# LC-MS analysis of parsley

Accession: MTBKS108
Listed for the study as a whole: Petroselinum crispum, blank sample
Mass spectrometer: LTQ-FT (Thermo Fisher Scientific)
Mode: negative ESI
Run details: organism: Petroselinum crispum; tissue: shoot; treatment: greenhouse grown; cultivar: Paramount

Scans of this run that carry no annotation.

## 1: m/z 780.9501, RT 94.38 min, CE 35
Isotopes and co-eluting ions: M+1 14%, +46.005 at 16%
<moz>762.4688 736.8513 530.7830 763.4725 580.9582 734.5300 744.3538 331.0068 381.0884 677.1462 430.8229 716.8016 318.9677 438.8670</moz>
<height>100.0 39.6 29.7 29.6 29.2 24.5 24.0 23.6 19.9 17.7 15.5 14.3 13.6 12.8</height>

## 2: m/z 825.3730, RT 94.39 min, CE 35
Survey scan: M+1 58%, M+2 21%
<moz>269.1352 693.3793 563.1717 764.3311 545.0992 765.5266 807.3271 268.2639 675.4536 443.1061 606.3318 760.5910 757.1533</moz>
<height>100.0 44.5 30.7 29.3 20.6 9.8 9.4 8.4 6.4 5.5 4.4 4.4 4.3</height>

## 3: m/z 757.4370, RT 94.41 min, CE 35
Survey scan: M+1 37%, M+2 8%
<moz>680.0760 712.5283 713.6577 547.2802 399.9732 539.9006 525.7927</moz>
<height>100.0 20.7 10.9 7.5 6.4 5.0 4.2</height>

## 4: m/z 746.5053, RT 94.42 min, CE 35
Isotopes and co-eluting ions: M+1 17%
<moz>279.2345 280.2820 682.1593 415.1901 256.2566 509.1161 507.3419 510.5609 702.6981 728.5617 490.3556 509.8470 281.2295 416.0283</moz>
<height>100.0 52.1 35.7 32.9 31.1 28.0 24.4 18.8 17.1 16.7 14.6 13.2 12.7 10.3</height>

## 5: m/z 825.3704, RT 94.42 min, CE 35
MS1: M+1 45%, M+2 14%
<moz>269.1263 563.1989 764.3708 693.3821 765.3484 545.0764 804.9566 675.4608 640.5717 789.7450 779.0511 787.3642 797.1138 779.7172</moz>
<height>100.0 50.4 45.4 40.8 29.5 20.3 13.7 12.9 11.9 11.3 6.5 6.3 6.3 5.3</height>

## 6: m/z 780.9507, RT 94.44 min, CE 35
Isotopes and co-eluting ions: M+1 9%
<moz>762.6029 748.3859 506.3718 434.2661 380.8959 737.5386 331.0044 734.1736 431.0271 692.8561 581.1326 219.0784 501.0800 723.1951</moz>
<height>100.0 32.6 18.6 18.2 16.5 16.2 15.9 15.0 12.5 10.6 10.5 9.9 9.8 9.8</height>

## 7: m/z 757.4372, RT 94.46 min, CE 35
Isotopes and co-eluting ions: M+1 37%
<moz>680.1935 712.3678 714.4660 713.4063 490.4736 352.9386 704.4708 564.2528 722.3422 430.4064</moz>
<height>100.0 19.4 8.9 7.9 6.0 5.9 5.5 5.4 4.7 4.0</height>

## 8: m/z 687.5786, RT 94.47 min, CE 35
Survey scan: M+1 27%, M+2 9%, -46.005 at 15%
<moz>641.5432 643.3575 642.5906 555.2904 670.6993 667.2919 567.3257 603.9638</moz>
<height>100.0 16.1 9.1 7.2 5.2 4.7 4.7 4.1</height>

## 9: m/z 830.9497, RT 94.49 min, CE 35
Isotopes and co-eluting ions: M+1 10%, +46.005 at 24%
<moz>501.4063 811.9956 762.8926 318.9965 411.0758 488.1412 384.4724 812.6821 342.9732 631.0945 767.5588 677.2568 331.0731 667.0350</moz>
<height>100.0 74.2 55.6 48.9 43.8 40.8 40.7 38.2 33.8 32.4 27.3 26.4 26.0 26.0</height>

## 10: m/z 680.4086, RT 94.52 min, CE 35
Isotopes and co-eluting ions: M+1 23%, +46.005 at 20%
<moz>211.1128 249.2428 447.0928 212.1590 429.2280 448.1182 636.2095 661.8393 430.2852 250.2752 635.4775 634.5415 660.1998 616.8527</moz>
<height>100.0 44.8 42.6 39.7 36.6 30.3 25.8 24.4 24.0 23.1 21.3 15.8 9.7 9.2</height>

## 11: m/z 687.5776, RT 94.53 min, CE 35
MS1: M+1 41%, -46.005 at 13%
<moz>641.6115 555.2781 643.1553</moz>
<height>100.0 9.4 4.7</height>

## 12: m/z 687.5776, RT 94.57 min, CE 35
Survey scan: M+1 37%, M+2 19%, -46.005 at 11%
<moz>641.6260 555.2672 642.7794 556.1315 643.4445</moz>
<height>100.0 11.4 10.3 7.4 5.1</height>

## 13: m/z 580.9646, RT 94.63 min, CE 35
<moz>562.5927 563.6832 380.9681 537.4006 536.1939 519.5875 281.0800 331.0424 521.4725 545.3311 534.5643 522.5260 520.6193 488.1192</moz>
<height>100.0 88.8 39.1 38.0 34.3 29.1 27.7 26.0 20.2 18.9 17.7 16.9 12.5 12.3</height>

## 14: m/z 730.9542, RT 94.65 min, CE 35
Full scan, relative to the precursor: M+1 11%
<moz>281.0800 269.1503 715.2598 713.7191 684.5684 418.9373 481.0098 431.0276 710.8865 369.0614 687.3103 657.6288 319.1147 531.1105</moz>
<height>100.0 84.2 73.9 72.1 70.9 64.3 63.7 61.1 59.4 54.1 49.9 46.6 40.1 37.4</height>

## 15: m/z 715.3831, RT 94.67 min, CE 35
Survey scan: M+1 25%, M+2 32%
<moz>699.5334 679.2139 461.3797 697.2821 668.7795 211.1660 669.7478 249.2636</moz>
<height>100.0 48.6 42.7 16.3 7.2 5.6 5.3 4.9</height>

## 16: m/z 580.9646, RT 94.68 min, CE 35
<moz>563.6365 537.1281 281.0838 536.0551 523.6786 562.3162 521.3801 518.7416 562.9376 479.0383 519.4509 381.4267 318.7556 517.8204</moz>
<height>100.0 82.9 47.0 38.8 38.4 34.0 32.8 29.2 28.0 26.7 25.4 23.3 21.5 20.0</height>

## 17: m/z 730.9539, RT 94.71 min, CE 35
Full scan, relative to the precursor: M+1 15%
<moz>281.1248 331.1981 666.2996 686.6598 381.0933 431.2136 269.1339 481.1184 694.0569 712.4478 715.4629 713.4999 711.1438 469.2272</moz>
<height>100.0 49.9 45.2 43.0 41.9 41.6 32.3 31.2 28.8 27.6 24.4 22.0 20.7 19.8</height>

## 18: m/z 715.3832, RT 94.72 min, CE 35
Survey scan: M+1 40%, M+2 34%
<moz>699.6208 679.0743 461.3777 447.2933 697.4980 249.2246 429.2319</moz>
<height>100.0 72.1 35.0 7.7 6.9 5.2 5.1</height>

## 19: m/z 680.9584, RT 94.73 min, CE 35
<moz>211.0687 249.1552 250.2700 448.2807 447.1573 429.2798 212.1360 430.2823 620.3943 416.3389 486.2759 616.3186 280.8750 485.3567</moz>
<height>100.0 54.9 46.1 44.5 43.6 41.6 41.4 36.2 9.4 8.8 8.2 7.0 6.8 6.7</height>

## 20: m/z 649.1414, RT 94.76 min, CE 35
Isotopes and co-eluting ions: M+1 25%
<moz>605.3409 631.4434 604.0128 587.8521</moz>
<height>100.0 12.0 6.7 5.8</height>

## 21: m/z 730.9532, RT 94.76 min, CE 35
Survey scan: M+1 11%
<moz>281.1204 381.0888 331.1196 713.4988 712.3704 646.5706 670.2937 481.0955 642.5720 494.3085 643.5740 645.1971 714.9373 686.3757</moz>
<height>100.0 63.4 53.3 50.2 41.0 40.0 39.6 39.5 26.4 25.4 20.3 19.5 17.4 15.8</height>

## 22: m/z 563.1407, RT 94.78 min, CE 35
<moz>269.1524 431.2359</moz>
<height>100.0 17.6</height>

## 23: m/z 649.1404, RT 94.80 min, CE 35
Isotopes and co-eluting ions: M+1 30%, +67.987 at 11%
<moz>605.2880 631.7431 604.6037 631.0401 587.6125 533.8680 612.8829 594.8320 493.4614 589.4510 585.0912 478.2515 564.8622 586.7123</moz>
<height>100.0 36.1 32.0 13.1 12.2 10.2 10.1 9.4 8.0 7.8 7.0 6.9 6.7 6.6</height>

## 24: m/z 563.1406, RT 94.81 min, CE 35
<moz>269.0635 431.3134 443.0627</moz>
<height>100.0 19.8 4.7</height>

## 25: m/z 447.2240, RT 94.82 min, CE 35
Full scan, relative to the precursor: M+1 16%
<moz>211.1505 253.1663 429.3269</moz>
<height>100.0 27.7 6.0</height>

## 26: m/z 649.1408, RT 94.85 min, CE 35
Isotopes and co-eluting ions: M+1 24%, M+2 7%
<moz>605.1683 631.6813 587.8580 605.9250</moz>
<height>100.0 7.3 4.6 4.1</height>

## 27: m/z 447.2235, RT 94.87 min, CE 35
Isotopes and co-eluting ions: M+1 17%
<moz>211.1313 279.3250 253.0801 429.3192</moz>
<height>100.0 88.6 25.9 6.9</height>

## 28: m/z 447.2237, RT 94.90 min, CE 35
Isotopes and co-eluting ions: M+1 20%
<moz>211.1080 279.3173 253.1408</moz>
<height>100.0 72.3 18.3</height>

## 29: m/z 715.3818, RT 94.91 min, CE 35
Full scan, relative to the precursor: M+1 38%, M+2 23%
<moz>699.6591 700.7621 461.3011 680.2565 679.3810 462.3902 211.0538 212.1605 698.8595 697.5784 428.3219</moz>
<height>100.0 61.8 55.9 46.5 27.1 11.0 6.7 5.3 4.4 4.3 4.1</height>

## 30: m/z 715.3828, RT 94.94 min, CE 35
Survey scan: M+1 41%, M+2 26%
<moz>699.5567 680.1633 700.6937 461.2511 679.1270 462.4269 249.1625 447.1769 697.8399 463.3432 669.6570 448.3997</moz>
<height>100.0 81.1 67.4 46.8 18.4 13.7 5.9 5.1 4.9 4.6 4.5 4.2</height>

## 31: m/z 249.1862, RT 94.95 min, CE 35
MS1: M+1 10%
<moz>205.2023 231.1718 229.1230 191.1638</moz>
<height>100.0 18.0 5.5 5.2</height>

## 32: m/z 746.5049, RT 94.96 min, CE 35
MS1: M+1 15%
<moz>279.1942 255.1957 280.2774 509.2187 682.0213 415.0157 416.3162 489.3724 508.3035 510.3713 507.3403 700.1949 727.6051 702.7928</moz>
<height>100.0 86.5 65.3 49.5 48.9 43.0 31.4 28.8 28.6 25.9 20.5 16.0 15.5 14.9</height>

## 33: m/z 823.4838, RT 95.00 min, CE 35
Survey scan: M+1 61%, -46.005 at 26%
<moz>787.5620 804.8903 805.7334 550.7786 748.8413 779.1849 311.0097 739.1811 762.5523 591.4417 731.3585 534.6525 733.7051 761.6889</moz>
<height>100.0 49.9 38.7 29.8 28.7 18.8 17.9 17.2 15.4 12.5 11.8 11.4 10.5 10.4</height>

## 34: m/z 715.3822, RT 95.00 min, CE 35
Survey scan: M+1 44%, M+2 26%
<moz>700.6568 679.1407 701.7068 462.3723 680.1598 429.0918 699.4200 681.1553 672.9407 461.3760 670.7797 449.2095 673.7134 471.3456</moz>
<height>100.0 96.3 40.1 26.5 22.3 20.7 19.7 18.8 17.0 14.3 13.0 11.7 8.5 7.5</height>

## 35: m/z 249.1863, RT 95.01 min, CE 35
<moz>205.2545 231.2496 151.1639 229.2445</moz>
<height>100.0 33.6 7.7 6.2</height>

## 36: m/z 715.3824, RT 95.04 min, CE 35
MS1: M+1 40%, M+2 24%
<moz>700.6146 679.1514 701.6771 681.3130 699.5958 462.3101 680.4685 463.4086 461.4380 446.8889 613.2711 641.4407 429.0883 607.4868</moz>
<height>100.0 90.7 58.4 47.5 24.6 24.5 24.0 16.1 15.3 5.5 5.1 5.0 4.9 4.1</height>

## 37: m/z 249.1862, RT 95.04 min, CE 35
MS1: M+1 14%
<moz>205.2152 231.1608 191.0270</moz>
<height>100.0 31.6 5.2</height>

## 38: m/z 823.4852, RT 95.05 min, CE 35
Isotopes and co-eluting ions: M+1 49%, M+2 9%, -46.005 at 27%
<moz>804.6784 787.7082 806.0310 413.4490 484.2115 792.0551 586.4679 763.1591 765.7897 747.8088 577.6276 704.9280 779.2187 455.2156</moz>
<height>100.0 80.9 74.6 56.9 44.8 38.0 33.5 33.3 27.5 26.4 26.4 26.0 25.7 25.7</height>

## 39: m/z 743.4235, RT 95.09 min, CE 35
<moz>507.2684 279.3217 277.1943 255.2052 412.2648</moz>
<height>100.0 13.4 7.2 6.0 4.6</height>

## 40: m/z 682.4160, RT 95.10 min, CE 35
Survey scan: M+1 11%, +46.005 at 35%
<moz>212.1260 664.6247 450.1340 211.2492 449.1696 430.4185 663.6865 249.1503 250.1599 251.2398 636.3012 416.5125 213.2732 415.2886</moz>
<height>100.0 96.7 81.4 72.6 72.3 72.1 71.5 71.0 69.9 69.3 55.3 52.3 40.9 40.1</height>

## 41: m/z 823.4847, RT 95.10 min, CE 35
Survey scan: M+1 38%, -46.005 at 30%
<moz>787.3579 805.3427 778.9117 491.7284 547.1060 776.7477 699.2255 803.1694 744.0338 791.4915 606.3799 763.4067 269.0370 783.3924</moz>
<height>100.0 79.4 61.8 35.0 26.1 25.5 23.4 22.9 20.2 18.4 18.3 17.0 16.9 16.4</height>

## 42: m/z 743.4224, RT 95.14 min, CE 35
<moz>507.3075 279.3146 277.2552</moz>
<height>100.0 14.3 6.3</height>

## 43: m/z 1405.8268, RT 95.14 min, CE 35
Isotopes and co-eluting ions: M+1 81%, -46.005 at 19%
<moz>1385.8094 434.9671 1173.8629 1093.9569 1056.5442 870.5413 1049.5923</moz>
<height>100.0 56.0 29.6 25.9 24.0 16.1 14.3</height>

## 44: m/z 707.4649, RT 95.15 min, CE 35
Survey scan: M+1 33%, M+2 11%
<moz>279.2939 277.2306 689.3263 445.3286 663.2444 647.7061 447.4644</moz>
<height>100.0 41.1 13.6 9.0 8.6 7.2 4.2</height>

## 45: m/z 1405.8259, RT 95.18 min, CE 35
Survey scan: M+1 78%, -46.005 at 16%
<moz>1385.7068 1365.3914 944.3109 1361.0479 843.7939 1367.4724 943.5308 1358.8271</moz>
<height>100.0 27.4 26.2 12.7 10.4 9.4 7.7 5.4</height>

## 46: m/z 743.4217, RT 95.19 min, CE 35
<moz>507.4036 279.2773 255.2923 277.2940</moz>
<height>100.0 14.9 7.0 5.7</height>

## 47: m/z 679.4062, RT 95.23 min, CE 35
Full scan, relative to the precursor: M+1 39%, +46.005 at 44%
<moz>249.1172 211.1260 212.1249 448.2467 250.2439 431.2581 430.2001 449.2085 213.2155 447.4485 251.2369 486.0287 416.4692 487.1523</moz>
<height>100.0 92.2 78.4 71.1 53.1 49.5 32.7 32.4 24.9 22.2 21.6 21.3 19.8 19.1</height>

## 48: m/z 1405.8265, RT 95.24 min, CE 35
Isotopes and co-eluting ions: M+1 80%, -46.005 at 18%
<moz>1385.9260 1365.7532 744.0507 981.9388 1320.5615 1094.1226 943.9949</moz>
<height>100.0 23.0 15.2 10.7 9.4 5.0 4.1</height>

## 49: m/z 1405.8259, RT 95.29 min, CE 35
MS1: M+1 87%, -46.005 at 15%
<moz>1385.8505 1386.7605 1093.8391 844.0653 1176.6416 743.9240</moz>
<height>100.0 74.4 46.7 14.3 11.4 8.4</height>

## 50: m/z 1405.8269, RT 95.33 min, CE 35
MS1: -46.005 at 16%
<moz>1385.7909 1386.5142 1356.8162 1194.9087 1174.5425 1371.4692 712.6228 945.0619</moz>
<height>100.0 40.9 23.3 14.2 11.9 10.5 9.5 6.8</height>

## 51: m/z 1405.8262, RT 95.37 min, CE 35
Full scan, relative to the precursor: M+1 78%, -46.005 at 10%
<moz>1386.9778 1385.8760 944.1608 1094.9435 924.8264</moz>
<height>100.0 38.9 28.0 14.9 6.0</height>

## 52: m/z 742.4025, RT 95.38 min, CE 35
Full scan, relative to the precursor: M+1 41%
<moz>412.2817 505.2970 469.2402 698.5578 724.7077 506.1976 483.5582 413.2361 295.9167 442.9561 695.3967 713.3130 697.4968 457.4409</moz>
<height>100.0 54.0 26.5 17.4 13.6 10.5 9.5 9.4 9.3 9.2 8.8 8.5 7.3 7.1</height>

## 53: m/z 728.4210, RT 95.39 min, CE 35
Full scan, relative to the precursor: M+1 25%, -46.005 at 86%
<moz>682.1880 496.3103 709.6573 580.6891 710.6017 713.7083 301.9099 389.2265 590.0728 432.2996 458.4566 213.0729 534.1937 667.3314</moz>
<height>100.0 16.3 9.0 7.7 7.4 6.5 6.2 6.0 5.2 5.1 4.4 4.4 4.3 4.1</height>

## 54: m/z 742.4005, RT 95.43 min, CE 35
<moz>412.2599 697.3566 505.4443 698.3334 724.6252 696.2955 667.2059 493.5603 279.2476 471.2694 682.5220 653.7234 705.7610 459.9547</moz>
<height>100.0 63.4 59.3 45.8 39.1 26.1 15.7 15.5 15.3 15.2 14.2 13.8 12.7 11.7</height>

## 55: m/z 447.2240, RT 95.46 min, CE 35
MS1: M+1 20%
<moz>211.1538 279.2916 253.1701</moz>
<height>100.0 69.0 20.8</height>

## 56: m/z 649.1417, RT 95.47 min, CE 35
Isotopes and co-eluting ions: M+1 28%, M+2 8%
<moz>605.2901 587.7783 630.8532 631.8033 545.4997 595.7160 550.6842</moz>
<height>100.0 8.0 5.8 5.8 5.3 4.7 4.0</height>

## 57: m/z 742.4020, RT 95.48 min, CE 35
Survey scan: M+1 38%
<moz>412.3568 505.2552 697.6555 684.4651 724.4955 621.5559 277.2928 411.6856 670.3776 713.6423 495.4004 723.1628 619.6000 506.0661</moz>
<height>100.0 73.4 45.7 26.1 24.9 23.7 17.4 17.3 17.0 15.6 15.2 14.7 13.5 13.4</height>

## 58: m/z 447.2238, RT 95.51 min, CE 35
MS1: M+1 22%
<moz>211.1126 279.3115 253.1358</moz>
<height>100.0 86.6 26.9</height>

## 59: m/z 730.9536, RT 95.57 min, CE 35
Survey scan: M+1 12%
<moz>331.0019 281.0117 713.4886 381.0035 687.5850 580.9244 712.7414 369.2286 584.6636 531.1008 596.3829 684.4730 268.8449 711.1059</moz>
<height>100.0 90.7 89.7 70.7 53.3 45.2 45.1 43.4 41.9 41.1 40.6 36.3 32.7 30.5</height>

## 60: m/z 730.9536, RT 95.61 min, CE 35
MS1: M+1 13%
<moz>268.9965 280.8160 381.0669 713.6245 418.9577 712.2962 530.8323 431.1414 672.6262 468.4234 684.9075 683.7050 587.2474 664.1356</moz>
<height>100.0 78.3 76.4 60.4 52.0 43.8 36.5 35.6 32.8 29.1 26.4 26.2 22.7 22.4</height>

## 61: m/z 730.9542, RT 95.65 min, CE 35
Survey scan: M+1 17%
<moz>331.0368 280.9695 381.0096 711.9694 269.0698 480.9596 684.9781 607.0739 306.9360 219.0001 687.5865 431.3555 709.4900 534.0967</moz>
<height>100.0 85.6 76.9 52.3 47.4 37.9 36.8 36.7 35.2 33.3 32.7 31.6 31.4 28.1</height>

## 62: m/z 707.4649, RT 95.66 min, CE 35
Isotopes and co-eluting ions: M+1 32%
<moz>279.2939 277.3185 445.1826 689.6004 663.3491 688.9089 644.9605 505.0830 447.3403 671.5188 673.6904</moz>
<height>100.0 59.0 17.8 12.0 9.5 8.3 5.8 4.8 4.7 4.2 4.1</height>

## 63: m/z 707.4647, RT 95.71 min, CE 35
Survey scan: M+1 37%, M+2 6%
<moz>277.3446 447.4138 663.3307 445.3621 689.4799 649.4876 606.1082 688.8638 671.2203 463.4564 643.8560 687.1841 679.2072 413.4958</moz>
<height>100.0 31.2 25.6 18.4 17.5 12.3 10.4 9.7 8.4 6.2 5.6 5.2 4.8 4.3</height>

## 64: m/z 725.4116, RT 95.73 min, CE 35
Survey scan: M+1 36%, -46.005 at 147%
<moz>679.1736 249.2764 447.3159 211.1134</moz>
<height>100.0 6.6 6.5 6.2</height>

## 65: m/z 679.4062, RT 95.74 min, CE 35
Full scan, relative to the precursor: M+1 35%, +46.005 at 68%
<moz>211.1206 249.1888 447.1687 429.1680 430.2372 448.1362 212.1821 485.0292 415.3847 661.8314 416.3629 253.2050 636.3481 662.9034</moz>
<height>100.0 75.9 55.2 47.1 30.4 24.5 21.9 19.0 14.3 11.7 8.9 7.7 7.6 5.9</height>

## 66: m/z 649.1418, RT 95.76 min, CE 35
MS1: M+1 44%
<moz>605.1331 631.6660</moz>
<height>100.0 8.1</height>

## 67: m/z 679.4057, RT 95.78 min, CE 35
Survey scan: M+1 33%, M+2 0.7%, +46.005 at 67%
<moz>249.1846 211.1292 447.1980 429.1822 448.2732 212.1454 415.4808 430.2400 661.5590 484.9537 253.2110 634.3041 658.4684 486.1293</moz>
<height>100.0 97.3 73.5 63.3 48.9 27.3 27.1 20.2 17.2 15.6 13.7 10.0 9.1 8.9</height>

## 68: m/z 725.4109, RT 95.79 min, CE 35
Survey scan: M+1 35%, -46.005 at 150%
<moz>680.2203 707.4923 679.3937 448.2708 555.7067 456.9638 706.1367</moz>
<height>100.0 19.3 9.4 8.9 5.8 5.5 4.7</height>

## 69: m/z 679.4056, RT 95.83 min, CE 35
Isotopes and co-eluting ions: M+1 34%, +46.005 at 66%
<moz>211.0862 249.1994 447.1620 429.2928 250.2229 212.1613 430.3467 635.9752 448.1100 415.4092 662.3090 330.9681 661.2973 416.4326</moz>
<height>100.0 57.7 49.3 48.6 43.7 35.5 33.0 25.7 24.6 16.1 14.8 14.1 13.5 11.8</height>

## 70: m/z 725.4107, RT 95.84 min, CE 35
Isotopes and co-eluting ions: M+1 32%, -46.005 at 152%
<moz>680.0497 707.8281 708.5634 447.3967 663.0389 643.1397 429.3065 212.2256 561.4840 652.8150 706.1260 211.1491 681.2272 450.5322</moz>
<height>100.0 16.4 7.8 7.5 7.1 6.2 5.5 5.4 4.9 4.8 4.4 4.3 4.3 4.0</height>

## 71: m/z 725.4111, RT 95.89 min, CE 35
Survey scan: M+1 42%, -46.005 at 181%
<moz>680.1784 707.6277 611.7925 279.2768 708.5779 681.5823 666.3618 640.9885 605.6948 438.6808 690.2353 683.2780 553.5081 579.7186</moz>
<height>100.0 23.0 13.3 13.2 13.1 11.1 11.0 9.9 9.8 9.7 9.7 9.5 8.6 8.5</height>

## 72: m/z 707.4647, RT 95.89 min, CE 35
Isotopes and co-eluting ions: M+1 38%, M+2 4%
<moz>279.3404 663.0966 447.3535 689.5613 647.5132 445.4303 688.7183 649.2816</moz>
<height>100.0 14.9 10.7 10.3 6.4 6.3 5.8 4.1</height>

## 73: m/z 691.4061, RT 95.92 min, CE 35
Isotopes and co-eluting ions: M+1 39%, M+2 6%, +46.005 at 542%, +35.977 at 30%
<moz>223.1508 459.2043 249.1597 460.2589 441.2031 250.2593 224.2206 427.4528 442.2480 253.1271 205.0971 428.5165 411.4580 414.4013</moz>
<height>100.0 95.9 82.0 36.8 31.9 21.0 14.1 14.1 14.1 13.1 10.3 9.8 7.0 6.5</height>

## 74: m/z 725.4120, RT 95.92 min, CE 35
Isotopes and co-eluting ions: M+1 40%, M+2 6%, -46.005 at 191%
<moz>691.1006 279.2138 680.2359 681.0237 662.9849 709.1688 687.2411 565.7559 642.9648 666.1064 707.0984 537.4850 433.3765 580.8853</moz>
<height>100.0 46.8 32.5 29.6 24.7 23.9 20.7 18.6 18.5 17.8 17.6 17.3 17.0 16.0</height>

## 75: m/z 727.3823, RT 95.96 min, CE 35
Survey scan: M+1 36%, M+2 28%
<moz>643.1176 709.2776 663.0145 691.1703 680.1379 279.2445 708.5612 681.3682 706.9514 505.2571 618.4036 471.4722 655.3049 397.2466</moz>
<height>100.0 95.5 89.7 76.4 76.2 59.8 45.4 35.9 34.1 30.0 26.2 24.1 19.3 17.4</height>

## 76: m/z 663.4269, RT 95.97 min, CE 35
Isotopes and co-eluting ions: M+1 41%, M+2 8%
<moz>617.2640 645.6198 559.2601 541.4178 599.3018 643.0605 523.2955 619.3922 483.4475 618.3598 603.5901 387.1724 627.1033 501.5476</moz>
<height>100.0 43.0 41.9 32.3 24.9 18.7 16.3 16.2 15.6 11.4 8.6 7.4 7.2 5.8</height>

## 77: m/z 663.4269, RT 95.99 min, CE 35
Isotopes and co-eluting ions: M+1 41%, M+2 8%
<moz>618.3928 620.0161 646.6531 484.1686 645.5241 617.6597 542.3266 560.1222 605.8618 502.1364 600.3139 628.1367 601.5623 604.5818</moz>
<height>100.0 45.7 40.9 36.3 33.4 30.0 27.1 25.7 23.8 22.8 16.8 13.6 13.1 12.1</height>

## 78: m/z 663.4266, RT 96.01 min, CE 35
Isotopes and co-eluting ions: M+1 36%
<moz>617.3492 559.2560 541.3992 523.2102 619.2509 483.3971 599.1841 645.6981 605.4172 603.3089 447.2826 643.0290 445.4516 601.6315</moz>
<height>100.0 45.0 21.4 13.5 13.3 13.0 12.4 11.2 10.7 10.2 9.6 8.1 8.0 7.8</height>

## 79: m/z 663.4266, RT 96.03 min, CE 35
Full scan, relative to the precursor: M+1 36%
<moz>645.5304 618.3318 646.5615 542.1896 619.6891 601.6382 560.2388 647.5097 603.7905 600.3419 605.6553 648.2726 649.2364 635.9161</moz>
<height>100.0 93.0 51.0 34.2 30.0 28.0 23.4 18.9 13.9 13.5 12.8 12.8 11.6 11.5</height>

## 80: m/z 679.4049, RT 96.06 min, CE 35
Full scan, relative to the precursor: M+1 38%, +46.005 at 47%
<moz>211.1446 249.2442 447.2247 635.0453 661.6603 429.2764 401.3180 633.2061 485.2046 605.1357 643.5004 539.4297 277.2746 484.5352</moz>
<height>100.0 81.1 60.3 47.9 33.0 28.1 21.6 11.9 11.8 11.0 10.2 9.8 9.6 8.1</height>

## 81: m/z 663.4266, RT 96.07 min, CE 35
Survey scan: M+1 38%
<moz>618.1132 646.6141 542.3279 618.7665 645.5148 560.2277 605.7534 524.3294 559.4000 600.3672 619.7069 620.6208 484.4600 409.9777</moz>
<height>100.0 43.0 25.0 24.4 21.7 20.4 19.8 19.7 16.5 16.2 14.2 12.8 10.7 9.4</height>

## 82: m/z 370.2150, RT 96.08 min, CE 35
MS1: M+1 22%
<moz>352.1361 228.1661 351.2538 227.2846 355.2129 202.1051 342.3546 149.1109 308.2695 220.2260 229.1345 205.1164 302.2050 257.1144</moz>
<height>100.0 52.3 41.7 23.3 22.7 19.5 19.1 16.3 12.1 12.1 10.7 10.3 8.5 8.2</height>

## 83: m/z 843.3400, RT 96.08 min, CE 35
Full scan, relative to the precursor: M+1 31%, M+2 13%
<moz>487.2480 667.1685 799.2101 635.3054 473.2968 652.8400 824.4101 443.2945 797.1988 351.2523 697.3806 825.7081 307.2363 311.0996</moz>
<height>100.0 59.0 39.8 27.1 20.0 17.5 14.4 13.8 13.6 11.5 10.7 10.1 9.8 9.6</height>

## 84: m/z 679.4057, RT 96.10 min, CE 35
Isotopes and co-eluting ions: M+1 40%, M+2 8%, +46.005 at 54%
<moz>211.1817 249.2603 635.1381 447.2598 429.3525 660.6834 633.0319 661.6052 621.7001 253.1489 415.4967 557.1069 485.1229 605.3428</moz>
<height>100.0 73.5 67.0 65.1 50.0 19.9 16.4 13.5 11.5 9.1 8.9 8.7 8.7 6.9</height>

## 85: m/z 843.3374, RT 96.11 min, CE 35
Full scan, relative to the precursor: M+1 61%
<moz>667.3177 443.3457 487.2720 653.3664 799.3481 635.2903 473.1360 355.2909 820.6476 759.4114 368.7530 307.3017 351.3266 310.3238</moz>
<height>100.0 69.4 56.3 50.6 45.4 36.7 20.9 19.1 17.4 15.9 15.5 13.4 13.0 10.1</height>

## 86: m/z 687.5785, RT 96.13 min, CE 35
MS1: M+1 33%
<moz>641.6301 643.1605 670.7389</moz>
<height>100.0 10.2 4.8</height>

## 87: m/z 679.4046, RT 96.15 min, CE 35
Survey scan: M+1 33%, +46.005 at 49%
<moz>211.1957 635.1500 249.2761 429.2069 447.2155 661.6039 615.1514 633.3655 485.0933 277.2778 619.1465 660.8635 616.6563 642.6143</moz>
<height>100.0 91.1 66.4 49.4 48.5 25.8 20.0 17.4 17.0 13.3 10.6 10.6 7.8 7.8</height>

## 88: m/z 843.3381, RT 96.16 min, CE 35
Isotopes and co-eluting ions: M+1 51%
<moz>667.1882 487.1239 443.2971 635.2729 825.3871 351.2736 799.0968 297.2114 653.3480 473.2008 778.8806 291.9999 802.7747 799.8231</moz>
<height>100.0 86.5 86.0 34.4 25.8 23.3 21.3 20.0 17.9 16.1 12.5 11.3 11.2 11.2</height>

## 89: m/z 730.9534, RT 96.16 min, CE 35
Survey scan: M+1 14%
<moz>713.3572 381.1346 331.1169 687.6483 580.8737 281.0710 319.1044 708.6846 369.1119 686.0972 480.9326 219.0434 645.3860 710.8417</moz>
<height>100.0 61.3 49.8 32.9 31.5 28.7 28.0 26.4 25.0 24.1 24.0 21.9 21.1 20.8</height>

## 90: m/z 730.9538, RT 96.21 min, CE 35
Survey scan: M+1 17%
<moz>281.0296 712.4409 381.0444 330.9084 269.0176 684.3652 431.0742 710.5380 418.9835 713.4730 530.6743 687.6192 437.6559 580.6570</moz>
<height>100.0 78.1 46.4 46.0 44.1 40.4 29.4 27.6 25.5 24.9 23.3 18.9 18.1 16.0</height>

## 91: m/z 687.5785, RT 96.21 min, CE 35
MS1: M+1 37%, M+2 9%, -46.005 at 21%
<moz>641.6113 669.2808 643.0369 555.1732 453.3951</moz>
<height>100.0 17.1 11.7 4.6 4.5</height>
